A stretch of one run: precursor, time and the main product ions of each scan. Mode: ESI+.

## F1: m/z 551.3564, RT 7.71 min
184.073 22
221.115 4
551.357 100

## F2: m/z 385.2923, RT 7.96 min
324.326 26
325.329 4
385.292 100

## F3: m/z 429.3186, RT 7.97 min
311.293 23
312.298 10
429.319 100

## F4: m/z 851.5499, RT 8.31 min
575.506 5
591.538 5
592.541 6
723.493 5
851.548 100

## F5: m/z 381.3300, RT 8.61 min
111.039 14
127.033 7
129.049 15
145.043 13
363.325 11
365.298 9
379.249 4
381.331 100

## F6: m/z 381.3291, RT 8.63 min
111.042 6
127.033 11
129.047 13
145.044 9
179.069 4
347.288 5
363.320 15
364.324 6
365.298 4
381.330 100

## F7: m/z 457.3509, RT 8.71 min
123.042 7
193.083 5
455.331 7
457.349 100

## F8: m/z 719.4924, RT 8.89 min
239.239 3
306.278 3
308.299 7
313.278 4
551.501 18
552.508 6
577.518 10
578.517 3
603.532 3
623.492 3
717.455 3
719.491 100

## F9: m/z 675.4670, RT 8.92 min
184.076 3
200.951 2
336.925 3
575.507 4
577.515 9
578.524 5
672.433 11
672.939 3
673.431 4
675.465 100

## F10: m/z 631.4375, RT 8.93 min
93.073 2
628.407 2
629.359 2
631.441 100

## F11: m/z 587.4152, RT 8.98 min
133.103 5
200.953 6
229.143 5
311.294 6
558.021 22
585.384 8
587.413 100

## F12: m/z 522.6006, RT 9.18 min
184.074 21
223.091 5
270.313 4
298.349 4
522.597 100

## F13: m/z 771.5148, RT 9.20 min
184.073 43
185.079 4
195.003 100
196.008 6
196.073 6
198.975 5
577.515 10
578.531 8
599.502 7
600.494 3
601.511 3
603.530 6
605.562 3
768.478 3
771.515 24

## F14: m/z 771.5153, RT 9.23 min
124.998 3
184.074 49
195.002 100
196.005 8
226.951 3
237.112 3
577.515 11
578.520 5
599.506 6
600.523 3
603.531 4
768.476 5
771.516 24

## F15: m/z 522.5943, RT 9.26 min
184.072 21
249.111 5
295.151 4
522.598 100

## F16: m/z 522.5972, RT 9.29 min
184.074 11
270.310 4
298.354 4
481.243 12
522.597 100

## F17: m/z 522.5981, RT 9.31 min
184.073 15
184.892 4
270.312 4
481.249 3
522.597 100

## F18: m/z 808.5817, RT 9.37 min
86.097 13
146.982 100
147.986 8
164.991 5
184.073 52
185.077 4
465.245 5
467.258 4
575.506 5
601.521 4
603.537 25
604.540 8
623.492 7
625.515 66
626.519 23
627.525 6
747.505 8
749.507 60
750.517 21
751.522 12
806.573 9
808.584 78

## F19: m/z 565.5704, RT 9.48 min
281.295 32
282.281 91
283.286 22
299.304 21
299.360 6
300.312 7
309.325 21
310.311 100
311.313 28
327.337 24
328.339 6
467.376 5
468.373 6
563.376 8
565.567 11

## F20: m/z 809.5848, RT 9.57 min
86.097 8
146.982 100
184.073 71
185.078 5
467.249 7
502.336 8
575.498 5
601.514 5
603.535 24
604.545 11
622.486 9
623.487 18
625.517 53
626.518 19
627.521 10
746.482 8
747.484 10
749.513 49
750.513 18
806.556 28
807.562 11
809.586 28

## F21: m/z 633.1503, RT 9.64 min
123.042 4
137.058 3
223.062 6
283.114 3
283.264 6
311.289 4
357.076 8
633.150 100

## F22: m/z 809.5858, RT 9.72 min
86.096 19
146.982 100
184.074 78
467.250 5
600.509 9
601.513 9
603.534 18
604.532 9
622.488 9
623.488 18
624.497 10
625.517 48
626.518 17
746.478 9
747.482 18
748.486 8
749.508 65
750.512 17
805.549 14
806.555 27
807.569 6
809.587 43

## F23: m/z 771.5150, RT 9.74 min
86.096 1
109.102 1
121.100 1
125.002 2
176.992 1
184.074 100
185.078 2
195.004 29
196.006 1
196.073 2
265.249 1
337.158 1
337.274 2
577.519 5
578.512 2
599.511 2
603.532 4
627.532 1
769.470 1
771.512 6

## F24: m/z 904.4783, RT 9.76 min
104.107 8
286.988 31
289.984 8
303.982 5
305.001 5
305.980 100
306.980 11
599.505 5
601.523 6
603.538 5
738.515 5
904.470 32

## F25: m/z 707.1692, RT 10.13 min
167.054 1
223.063 2
224.064 1
283.052 1
287.013 1
293.210 1
299.060 2
301.060 1
342.027 1
355.068 2
356.072 3
357.068 5
358.056 1
359.073 1
360.031 1
361.029 2
372.098 1
431.084 1
563.506 1
564.504 1
705.532 1
707.168 100

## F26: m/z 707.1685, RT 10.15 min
123.042 2
181.083 2
184.893 3
222.090 2
223.064 4
265.254 2
286.015 2
293.205 4
299.073 3
335.181 2
355.068 4
356.074 3
357.068 4
358.066 3
359.022 2
563.502 3
705.480 2
707.169 100

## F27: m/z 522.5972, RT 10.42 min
107.967 3
109.101 3
161.096 2
184.072 3
221.113 3
223.095 2
279.086 2
279.148 2
363.172 2
363.217 2
519.358 3
522.598 100

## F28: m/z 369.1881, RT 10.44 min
123.040 52
179.107 39
181.082 52
184.892 54
219.102 38
223.098 36
285.010 65
367.168 48
369.187 100

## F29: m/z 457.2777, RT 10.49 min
123.042 5
138.126 6
166.126 6
237.111 6
269.141 5
270.319 5
295.151 8
455.337 6
457.277 100

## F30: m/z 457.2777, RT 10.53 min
123.041 10
163.075 5
183.063 6
193.084 5
195.100 5
209.078 9
236.130 5
284.817 6
295.156 5
455.301 6
457.278 100

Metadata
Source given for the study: food metagenome
Mass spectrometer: maXis
Preparation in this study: Ethanol extraction; C18 reversed-phase UPLC with Bruker maXis Impact QTOF mass spectrometry.
Method: C18 RP-UPLC, Bruker maXis Impact QTOF
Extract: ethanol
Material: food
Project: ONR - Human Diet - QTOF
